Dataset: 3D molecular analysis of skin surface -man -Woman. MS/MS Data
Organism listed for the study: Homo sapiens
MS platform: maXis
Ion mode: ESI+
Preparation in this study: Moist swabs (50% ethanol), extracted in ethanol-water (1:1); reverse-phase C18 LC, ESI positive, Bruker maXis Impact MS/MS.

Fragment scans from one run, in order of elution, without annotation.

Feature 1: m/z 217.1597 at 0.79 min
170.9800;100 174.9891;54 191.0580;51 157.0969;44 185.9334;39 193.0023;37 176.9263;34 194.0038;33 186.9957;32 147.9905;11

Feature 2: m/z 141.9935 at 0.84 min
125.0949;100 109.0467;50 108.0186;45 100.0225;39 95.0863;32 139.9811;28 116.9646;28 126.1078;28 121.9638;27 98.9537;26
126.9628;25 123.9653;22 98.9746;19

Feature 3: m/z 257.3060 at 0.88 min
198.9657;100 183.9270;84 153.1297;82 212.1087;82 194.9947;74 209.1833;66 181.1596;65 219.0351;65 147.0916;62 185.9851;60
183.0660;56 186.9252;56 139.1515;54 159.1362;54 239.0893;54 218.9644;51 168.1508;40 242.0272;40 91.0479;29 239.1600;28
191.9752;26 190.0008;25

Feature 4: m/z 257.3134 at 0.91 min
235.9706;100 136.9306;87 235.9461;82 149.0090;69 178.1540;59 129.9690;56 239.2000;56 171.1389;52 239.8960;51 151.1076;41
254.9453;28 239.1539;20

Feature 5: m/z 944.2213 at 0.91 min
562.8788;100 737.3276;96 467.8301;82 734.4669;78 763.5555;76 784.9871;74 737.7059;70 696.0656;68 527.8706;66 758.1933;64
767.4642;64 380.2139;62 778.5392;60 777.5624;56 843.0643;56 744.7862;52 848.3879;44 841.3378;42 826.9483;38 502.0544;30
604.7711;26 835.4038;24

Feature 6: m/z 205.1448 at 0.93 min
188.0704;100 118.0650;29 189.0703;18 159.0910;18 188.0039;16 115.0535;16 146.0608;15 170.0577;15 176.9291;15 163.0657;14
128.0638;13 140.9930;12 149.0114;12 141.9585;12 132.0094;12 157.9711;12 156.1110;11 163.9409;11 157.9886;11 132.0802;11
186.9568;11 177.0320;10

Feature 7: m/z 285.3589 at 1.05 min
268.9885;100 108.0972;84 267.1414;69 265.2509;68 278.9972;66 283.1536;66 243.2267;63 247.2525;62 163.0150;60 225.2150;60
117.0874;59 207.1337;56 170.0422;54 188.9355;53 181.1624;51 239.0247;51 283.1168;50 121.9730;47 193.9958;43 212.0103;43
283.2574;43 247.9820;41

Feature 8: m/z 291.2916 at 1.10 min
160.1331;100 273.2144;82 98.0957;43 289.0971;42 158.1112;35 289.2189;35 84.9142;33 174.8997;32 230.0058;29 259.9190;27
289.1783;12 267.9549;5

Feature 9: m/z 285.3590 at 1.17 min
242.0488;100 239.2030;88 249.1833;86 97.0618;74 283.2706;71 106.8533;68 173.1516;68 187.1401;68 244.9892;68 262.1726;66
239.8620;63 103.0701;62 149.1305;62 267.1607;58 137.8168;57 252.9793;57 226.0069;55 264.0611;55 228.0451;54 152.0433;52
243.2389;49 186.9550;48

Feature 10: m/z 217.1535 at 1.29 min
176.9371;100 214.2497;96 215.0818;87 180.9481;57 201.0395;55 161.8864;36

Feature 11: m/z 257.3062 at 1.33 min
166.9789;100 241.1118;86 149.9846;83 221.0305;83 89.0616;79 163.1445;76 223.0434;75 251.0242;73 195.9183;71 239.1508;71
117.0895;63 238.1058;63 195.2059;59 159.0107;57 215.9365;54 145.0740;48 221.9720;48 149.1305;43 178.9250;43 163.9027;27
184.8607;8

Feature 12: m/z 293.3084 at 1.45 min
160.1321;100 139.0381;42 123.0430;23 273.2173;18 237.0269;12 164.0861;12 185.0447;11 273.2474;10 254.8690;9 158.1112;9
132.0025;9 162.1345;9 222.9780;9 89.9708;8 270.8877;8 235.0453;8 215.9481;7 272.1040;7 115.9597;7 160.0561;7
208.0653;7 291.0869;7

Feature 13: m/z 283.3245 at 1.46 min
200.9266;100 208.0510;94 227.2050;94 263.9055;94 221.0273;83 281.2182;81 185.1638;77 241.1766;69 265.2519;63 91.0517;56
249.2430;54 269.1712;48 259.0761;23 281.1248;17

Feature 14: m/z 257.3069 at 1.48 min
200.0532;100 173.1306;90 240.1518;88 103.0761;86 222.9333;85 167.1100;72 214.0517;71 157.0820;67 222.9809;67 162.9767;64
237.1916;59 213.1531;55 182.2055;52 216.9638;43 236.1264;31

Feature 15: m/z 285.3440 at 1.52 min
193.9924;100 153.1346;65 225.1044;64 125.0220;61 151.1442;61 232.9361;61 245.9774;52 272.9547;52 149.0090;50 207.0302;50
265.2551;50 109.1028;49 263.0059;49 97.1050;48 247.2427;48 149.1499;47 113.0598;42 139.1092;42 201.1749;42 225.2208;41
192.9811;40 267.2258;40

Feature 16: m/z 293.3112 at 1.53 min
160.1326;100 161.1332;34 273.2282;34 273.0698;30 165.0484;29 135.0419;28 273.2237;28 123.0461;28 147.0385;25 181.0498;24
161.0621;23 252.9255;23 107.0488;22 142.1198;22 143.1297;22 186.9659;20 277.2151;20 133.9712;19 206.9818;19 274.2251;16
252.9729;15 161.0267;14

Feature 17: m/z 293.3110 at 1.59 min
160.1313;100 142.1197;44 136.0806;26 123.0450;23 161.1380;23 92.0263;22 88.9301;22 161.0191;21 263.8440;21 273.2112;21
231.0661;20 140.0424;19 139.0411;19 163.1164;19 212.0738;19 102.0927;19 160.1089;19 291.0829;17 107.0961;17 147.0433;17
97.0912;16 168.9567;16

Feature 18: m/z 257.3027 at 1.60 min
140.8535;100 239.1445;82 184.9255;72 153.9309;64 201.1777;62 196.1075;52 255.2312;44

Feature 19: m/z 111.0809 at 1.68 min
89.5053;100 98.5100;59 77.8334;6

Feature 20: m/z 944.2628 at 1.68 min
849.3967;100 370.3504;96 342.2328;82 653.4357;75 710.4123;73 711.7599;71 883.6890;67 922.0221;67 670.8898;65 602.9181;62
646.9163;62 881.0529;62 504.9610;60 595.8887;60 845.9556;60 519.4291;58 880.9289;58 526.9979;56 805.3879;53 584.9188;51
725.0767;49 826.8969;45

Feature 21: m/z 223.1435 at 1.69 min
141.9533;100 198.1358;42 162.1118;36 221.1871;36 200.0758;35 183.0921;33 188.0241;32 120.0817;31 221.0894;29 107.0859;28
197.0087;28 97.9677;27 113.9650;27 180.9856;27 203.0220;26 203.0702;25 101.9440;25 176.0278;24 108.0538;23 159.9681;23
147.0048;23 182.9880;22

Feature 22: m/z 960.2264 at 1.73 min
223.0969;100 820.7520;81 502.1035;77 662.2441;75 882.6425;70 732.8772;68 921.9013;68 695.2103;65 850.7949;65 687.7910;60
815.8229;58 791.9265;56 869.8086;54 917.1348;51 875.4747;49 906.8417;49 827.4807;47 591.8254;37 736.6148;26 598.2175;23

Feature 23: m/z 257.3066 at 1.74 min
97.1030;100 188.1677;81 103.0742;71 239.1549;71 169.9747;69 236.2549;68 231.9624;63 155.1405;59 143.1035;56 177.1674;56
199.8957;54 122.0367;51 210.0130;51 231.0057;51 153.1223;47 229.2068;41 213.0748;38 213.9208;29 104.9349;25 209.1143;22
223.0434;18

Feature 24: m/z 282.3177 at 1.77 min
175.0234;100 155.1801;98 202.0479;94 212.0101;94 266.2477;79 239.0461;68 263.0948;62 259.0248;53 259.0825;51 223.9714;32
212.1608;28

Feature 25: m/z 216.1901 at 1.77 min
203.9729;100 82.9456;94 152.9623;78 86.0234;71 83.9070;67 176.9318;60 197.9537;54 178.8930;52 181.0873;48 198.9600;48
173.9406;46 193.2011;29 191.9917;24

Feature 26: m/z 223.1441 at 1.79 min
141.9615;100 167.9754;82 117.0120;78 205.9588;66 113.9586;60 221.0746;58 150.9731;32

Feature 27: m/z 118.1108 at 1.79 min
118.0877;100

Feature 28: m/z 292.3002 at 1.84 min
160.1311;100 162.1345;30 207.0693;28 249.0765;28 158.9655;27 105.0327;26 139.0364;24 278.0970;24 123.0446;24 218.9466;22
146.0605;21 179.0633;21 273.2113;21 280.9246;21 153.0533;20 189.0502;19 142.1245;18 96.9051;17 274.2646;5

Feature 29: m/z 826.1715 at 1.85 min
764.0501;100 612.9799;91 735.8315;76 713.1404;73 764.6552;71 687.3783;67 754.3189;65 692.5525;62 437.1194;58 638.8239;56
717.8560;53 325.9839;49 509.8730;49 545.0319;49 536.7948;47 753.2045;47 735.0437;40 823.0217;40 768.1310;35 187.0883;11

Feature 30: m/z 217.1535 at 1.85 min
144.0813;100 193.0075;62 178.9808;60 199.0694;59 122.0718;55 174.9888;54 201.1124;54 151.1467;53 191.1489;53 115.0658;51
188.1403;50 207.1307;50 209.0624;50 131.0008;46 136.9888;46 125.9872;40 173.1071;40 110.9771;39 117.1217;35 146.0966;33
194.8140;33 170.9722;30

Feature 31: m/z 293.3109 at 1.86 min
160.1319;100 123.0520;40 291.1593;40 235.2497;38 141.1064;37 161.1378;37 179.8737;37 241.0499;37 177.0058;36 243.8848;34
139.0429;33 169.0524;33 273.2214;33 153.1642;32 161.0646;31 188.0639;26 255.0596;24 162.9107;24 291.2290;24 165.0484;23
207.0763;23 274.2152;19

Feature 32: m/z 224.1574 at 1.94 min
175.9987;100 217.8294;98 102.9308;96 189.1324;94 76.0740;92 209.1488;92 172.9815;91 184.9689;91 141.9562;87 209.0078;87
113.9608;81 212.1434;79 101.0980;75 195.1142;66 209.0452;66 139.9624;64 100.9300;62 75.8937;57 159.9655;51 182.9799;28
139.0388;23 105.8858;9

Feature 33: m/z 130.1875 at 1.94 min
113.9666;100 98.5159;71 102.9691;64 128.0728;53 89.5118;49 113.6233;18 90.5057;16

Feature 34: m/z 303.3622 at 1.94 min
137.0583;100 129.9803;45 138.0622;39 121.9839;37 285.1088;31 186.0964;30 198.8590;27 285.2802;27 285.0349;21 207.0019;14
297.8503;13

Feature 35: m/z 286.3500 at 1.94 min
257.8989;100 129.9712;86 193.9985;80 146.1183;78 248.0915;74 262.9948;70 238.9600;68 284.1453;58 243.2328;56

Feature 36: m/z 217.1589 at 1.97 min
183.1048;100 154.1286;81 144.0761;77 187.0449;77 97.9893;75 215.0806;67 112.9541;66 137.0983;62 173.1202;62 100.9520;61
193.0021;58 174.9868;53 201.1101;52 177.0033;44 209.2415;44 186.9252;39 215.1069;34

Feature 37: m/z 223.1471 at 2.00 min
182.9826;100 177.0563;82 136.1100;78 106.0057;72 183.0257;67 203.0448;61 162.0865;58 196.1328;58 141.9572;57 219.9637;56
190.9455;48 195.0198;48 207.0593;46 199.1370;43 137.9594;42 182.9585;39 202.0452;33 135.0119;30

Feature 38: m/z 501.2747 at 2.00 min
340.9825;100 229.0112;94 412.7868;92 223.0910;90 235.8729;83 433.1602;79 292.8920;77 144.1146;73 203.0646;73 273.0207;73
457.0692;71 486.2602;69 499.4232;69 289.7981;58 441.3057;56 301.1734;54

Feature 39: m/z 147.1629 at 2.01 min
111.1093;100 120.1101;97 118.0604;54 145.1627;54

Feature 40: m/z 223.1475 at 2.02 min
182.9867;100 141.9615;69 159.9077;59 171.1181;53 166.9583;52 183.9960;48 97.9933;45 149.0115;44 182.9449;42 205.0314;40
159.9706;35 139.9624;34 205.1283;31 209.1517;27 136.0148;20 207.0048;12

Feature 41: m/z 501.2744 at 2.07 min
443.2396;100 385.2354;91 270.9467;89 131.0077;87 166.9249;81 191.0087;81 413.9963;81 344.8549;79 154.0940;77 332.0219;75
369.1261;75 387.9622;72 369.0955;70 409.0886;70 239.0924;66 267.1641;64 382.2536;64 411.0543;64 290.9644;60 481.1532;60
137.0541;58 382.9502;55

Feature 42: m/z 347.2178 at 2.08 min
185.0807;100 153.0540;52 154.0643;39 135.0466;32 236.0806;30 324.0900;30 119.0526;26 185.1367;25 123.0410;24 179.0049;22
284.1689;21 186.0801;21 184.8688;18 220.1024;18 327.9989;18 345.0968;18 260.0539;17 292.0956;17 148.8949;14 165.0612;13
326.9583;9 119.1091;8

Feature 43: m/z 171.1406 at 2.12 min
151.0759;100 138.9826;89 111.0086;87 128.9525;85 110.9709;83 150.0090;80 141.0521;76 90.9018;63 133.0034;63 112.0108;59
132.0048;59 124.9754;50 169.0469;39 124.9531;31

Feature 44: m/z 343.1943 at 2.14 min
151.0381;100 201.1750;98 303.0479;94 263.9930;92 299.2015;82 321.0347;80 327.1973;72 185.0804;64 326.0704;60 283.2775;40

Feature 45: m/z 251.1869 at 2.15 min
115.9574;100 249.0604;96 125.0199;92 204.0071;88 131.0009;86 229.9425;80 195.0948;78 146.9686;76 231.1238;70 226.1566;68
232.0746;64 249.1144;64 230.1538;34 160.9486;14

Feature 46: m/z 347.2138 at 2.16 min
185.0805;100 125.0610;26 153.0523;26 97.0306;16 154.0621;16 193.0519;14 221.0836;14 239.0094;14 183.1065;14 186.0829;14
178.0877;13 281.0016;13 330.1973;12 89.9558;12 203.0647;12 345.0990;12 140.0449;10 200.0337;10 151.0319;8 259.1691;8
186.9851;8 164.2086;6

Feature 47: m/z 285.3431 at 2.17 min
263.0757;100 176.9187;93 250.0952;91 119.0852;85 185.0827;85 113.0663;82 134.1003;80 226.9233;78 167.9807;76 242.2378;76
170.2161;73 209.1173;69 265.2553;69 199.1679;67 243.2267;67 239.0186;65 208.0827;62 283.1542;60 215.2004;58 165.0281;56
195.1754;56 196.0102;45

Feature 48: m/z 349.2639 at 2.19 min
185.0800;100 153.0545;36 154.0643;34 186.0832;31 251.0463;23 305.0856;23 276.1794;20 125.0624;20 258.0300;19 223.8703;18
227.1931;17 154.1311;17 165.1175;17 197.0786;17 161.0622;17 342.8699;16 347.1682;16 169.0991;15 187.0803;13 308.2693;13
139.0365;13 170.0760;12

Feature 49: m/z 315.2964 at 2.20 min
97.0286;100 297.1709;100 313.1151;100 259.0249;96 299.1128;96 130.9963;92 237.1274;92 227.0927;90 313.2148;86 255.1201;82
260.9660;82 281.1022;82 182.0606;80 236.0929;76 297.1366;75 209.0769;61 288.0191;49 263.0949;47 291.0424;47 238.8986;45
275.8785;35 128.1044;29

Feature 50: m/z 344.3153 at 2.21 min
185.0803;100 297.1021;20 186.0840;18 149.9797;15 154.0620;15 170.0577;15 126.0319;15 153.0562;15 125.0664;14 270.9991;13
342.0708;13 247.1303;12 327.2068;12 140.0377;12 181.0501;12 277.0264;12 315.0661;11 328.2043;11 272.1599;11 126.0654;10
164.1265;9 182.0552;9

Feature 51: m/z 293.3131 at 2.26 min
205.0540;100 220.0757;100 241.0468;82 274.2217;79 149.0551;77 283.0094;69 143.0178;67 232.2108;67 125.1154;64 272.9349;64
86.9189;62 230.2592;62 160.1297;61 233.8936;59 249.0639;59 158.9554;56 253.1026;56 265.8938;56 274.0933;56 265.1222;54
99.0003;52 235.0849;49

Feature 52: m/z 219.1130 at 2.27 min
217.1033;100 182.0444;26 196.1354;26 156.1109;24 158.9704;22 167.0508;21 122.1025;20 192.9992;19 195.0612;18 161.0317;16
128.9863;16 177.0058;14 201.9969;12

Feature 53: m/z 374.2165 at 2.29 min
279.0567;100 185.0906;71 221.1544;64 195.0751;61 158.0511;58 181.0497;57 170.1874;52 371.9908;52 372.1251;42 334.9940;28
342.2215;14

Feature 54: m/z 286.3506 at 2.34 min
201.1748;100 276.0502;100 103.0761;92 156.1010;92 188.0994;89 161.0645;85 245.0140;83 208.0193;81 267.1267;81 259.0952;79
233.1031;77 213.8654;75 211.0695;72 261.0075;68 271.3004;68 284.0413;68 158.0586;64 193.9966;64 268.0525;64 134.9910;58
243.2358;58 248.9007;58

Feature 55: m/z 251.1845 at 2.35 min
175.2077;100 123.0476;96 217.1397;94 179.9751;90 207.9821;88 240.1518;88 193.1181;86 208.8927;84 193.9984;82 212.0101;75
201.1354;69 249.1142;69 232.9452;51

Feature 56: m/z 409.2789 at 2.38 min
308.8074;100 361.0587;92 327.0807;88 334.1681;85 110.0714;82 298.1767;78 346.9457;78 180.0740;77 389.3311;75 218.9644;72
337.0806;72 200.8731;70 371.9604;70 371.2776;68 159.1914;67 181.0686;62 391.8951;62 407.0984;62 389.2801;60 102.0606;58
388.2013;57 362.0461;55

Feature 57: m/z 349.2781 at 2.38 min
294.1157;100 287.1249;59 310.0640;52 325.9374;52 315.1474;49 261.1653;47 279.1168;45 157.0447;44 328.8391;42 331.3117;42
341.0192;40 191.1050;38 218.9850;38 249.0421;35 259.0537;35 223.0791;34 330.1893;33 331.2791;8

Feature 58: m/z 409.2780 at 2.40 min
256.8647;100 321.9980;74 379.2060;72 253.0459;68 270.2464;67 407.1726;67 366.2227;66 162.0713;59 295.0002;59 369.9600;59
318.0009;57 341.2337;53 209.0798;51 351.0793;51 101.0820;50 379.0742;50 245.0734;47 125.0577;46 270.0796;42 385.2081;42
371.1819;36 167.0381;34

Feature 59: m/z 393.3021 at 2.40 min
157.9912;100 133.1021;94 320.0408;91 150.0261;89 208.1114;82 154.9721;80 200.9098;78 370.2011;76 391.2023;74 150.9805;72
310.0570;72 100.9700;70 379.7370;69 256.0649;65 340.9641;65 350.0697;59 244.9395;50 370.7756;44 359.2010;39 329.1568;37
338.1629;35 341.2545;33

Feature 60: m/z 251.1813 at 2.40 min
249.0784;100 222.0817;75 225.9651;73 249.1050;66 122.0059;62 247.8065;61 192.9717;59 233.9060;58 203.0278;55 209.9558;55
116.9582;53 203.0051;27 129.0836;8

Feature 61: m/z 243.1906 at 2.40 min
227.1451;100 241.1399;88 135.0443;74 219.1471;71 174.9709;69 212.1406;66 221.0569;65 132.1032;61 197.0032;59 203.1355;59
196.1272;58 212.2189;58 195.0976;56 199.9774;54 225.1344;54 160.9637;53 197.1232;52 197.0702;51 223.1267;51 142.9560;47
95.0456;45 165.0000;45

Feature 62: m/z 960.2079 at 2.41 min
570.9375;100 899.0871;98 617.1452;92 948.2770;89 896.9703;85 874.5450;83 679.9600;75 800.3929;75 499.0097;73 791.6467;73
874.3920;73 921.2129;73 409.1766;69 501.1283;69 915.0332;69 832.9733;60 891.7577;60 956.3268;58 269.3280;56 329.1532;52
496.9539;52 899.8151;52

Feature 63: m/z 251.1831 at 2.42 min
191.9283;100 219.1175;97 105.0307;88 139.0341;79 209.9380;74 191.1380;69 232.0805;69 233.9119;66 115.9597;64 192.9827;64
111.1134;62 179.0554;60 176.0595;59 229.9937;59 232.9513;59 209.7906;53 229.0141;53 227.0850;52 248.9855;52 249.0892;52
132.0780;50 213.0399;50
